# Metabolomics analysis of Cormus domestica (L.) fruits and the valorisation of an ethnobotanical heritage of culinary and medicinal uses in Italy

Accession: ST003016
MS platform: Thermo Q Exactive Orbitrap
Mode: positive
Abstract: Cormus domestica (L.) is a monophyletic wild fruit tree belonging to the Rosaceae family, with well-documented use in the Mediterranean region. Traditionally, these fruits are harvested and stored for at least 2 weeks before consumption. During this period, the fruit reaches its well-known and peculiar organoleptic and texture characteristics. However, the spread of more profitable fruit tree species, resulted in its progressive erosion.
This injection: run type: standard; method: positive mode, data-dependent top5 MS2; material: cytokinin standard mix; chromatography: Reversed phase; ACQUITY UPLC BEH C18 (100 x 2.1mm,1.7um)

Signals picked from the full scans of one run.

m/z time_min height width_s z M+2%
121.101 6.20 8.4e5 6 - -
230.175 6.20 8.3e5 5 - -
274.201 6.20 3.0e5 14 - -
262.165 6.20 2.7e5 5 - -
258.206 6.21 1.3e6 8 - -
117.091 6.21 1.3e6 4 - -
252.180 6.21 1.3e6 3 - -
145.086 6.21 9.8e5 4 - -
165.076 6.21 6.7e5 604 - -
127.075 6.21 3.4e5 5 - -
164.143 6.21 3.0e5 8 - -
150.112 6.21 1.2e5 4 - -
217.143 6.23 1.6e6 5 - -
128.980 6.23 1.1e6 285 - -
203.128 6.23 8.4e5 5 - -
182.023 6.23 5.4e5 250 - -
206.139 6.23 5.4e5 5 - -
189.112 6.23 4.7e5 6 - -
170.117 6.23 2.9e5 12 - -
184.133 6.23 2.4e5 18 - -
259.085 6.23 2.3e5 3 - -
153.043 6.23 1.5e5 24 - -
146.053 6.23 1.4e5 24 - -
207.159 6.24 6.3e5 4 - -
153.091 6.24 6.2e5 164 - -
285.167 6.24 4.2e5 6 - -
192.099 6.24 3.9e5 7 - -
155.029 6.24 1.7e5 10 - -
163.039 6.25 6.0e5 9 - -
217.047 6.25 4.3e5 7 - -
252.217 6.25 3.6e5 4 - -
130.123 6.25 3.6e5 14 - -
163.050 6.25 1.8e5 7 - -
216.159 6.25 1.8e5 11 - -
141.071 6.25 1.8e5 64 - -
182.029 6.25 1.6e5 20 - -
249.110 6.27 6.0e5 6 - -
112.039 6.27 1.6e5 18 - -
132.065 6.27 1.5e5 8 - -
272.185 6.27 1.3e5 6 - -
88.952 6.27 1.3e5 9 - -
249.146 6.28 4.2e5 5 - -
199.133 6.28 2.4e5 73 - -
227.164 6.28 1.8e5 22 - -
183.026 6.28 1.8e5 110 - -
197.114 6.29 7.6e5 16 - -
161.961 6.29 1.5e5 4 - -
115.075 6.31 9.8e5 15 - -
227.126 6.31 6.5e5 7 - -
104.071 6.31 1.5e5 8 - -
230.139 6.32 1.1e6 4 - -
240.196 6.32 5.4e5 5 - -
233.094 6.32 4.8e5 5 - -
279.090 6.32 3.7e5 5 - -
149.096 6.32 2.0e5 86 - -
210.118 6.32 1.6e5 7 - -
264.144 6.32 1.5e5 11 - -
311.146 6.33 2.0e5 28 - -
127.112 6.35 6.6e5 7 - -
116.990 6.35 1.9e5 9 - -
89.961 6.35 1.2e5 7 - -
233.115 6.38 6.2e5 4 - -
211.133 6.38 5.3e5 6 - -
192.175 6.39 6.3e5 6 - -
127.075 6.39 3.5e5 11 - -
329.193 6.39 2.5e5 7 - -
256.191 6.39 2.0e5 10 - -
160.990 6.39 1.5e5 28 - -
241.143 6.39 1.3e5 7 - -
188.164 6.39 1.3e5 3 - -
222.056 6.40 5.1e5 4 - -
200.074 6.40 4.5e5 4 - -
113.096 6.40 2.1e5 41 - -
153.055 6.40 1.6e5 5 - -
229.086 6.40 1.5e5 4 - -
118.967 6.40 1.3e5 5 - -
186.149 6.42 5.4e5 6 - -
215.164 6.42 1.5e5 20 - -
249.046 6.42 1.3e5 9 - -
171.959 6.42 1.3e5 9 - -
162.992 6.43 1.4e6 42 - -
278.211 6.43 5.8e5 4 - -
301.162 6.43 3.1e5 11 - -
155.029 6.43 1.4e5 7 - -
216.159 6.44 2.0e5 5 - -
293.136 6.46 9.1e5 7 - -
165.127 6.46 1.9e5 7 - -
122.060 6.46 1.4e5 10 - -
133.959 6.46 1.3e5 7 - -
156.138 6.46 1.2e5 5 - -
203.128 6.47 1.1e6 4 - -
189.112 6.47 7.8e5 5 - -
171.102 6.47 3.3e5 5 - -
213.148 6.47 2.3e5 15 - -
283.152 6.47 2.0e5 29 - -
258.206 6.47 1.8e5 9 - -
186.185 6.47 1.7e5 3 - -
316.212 6.47 1.5e5 13 - -
297.167 6.47 1.5e5 3 - -
166.123 6.47 1.3e5 5 - -
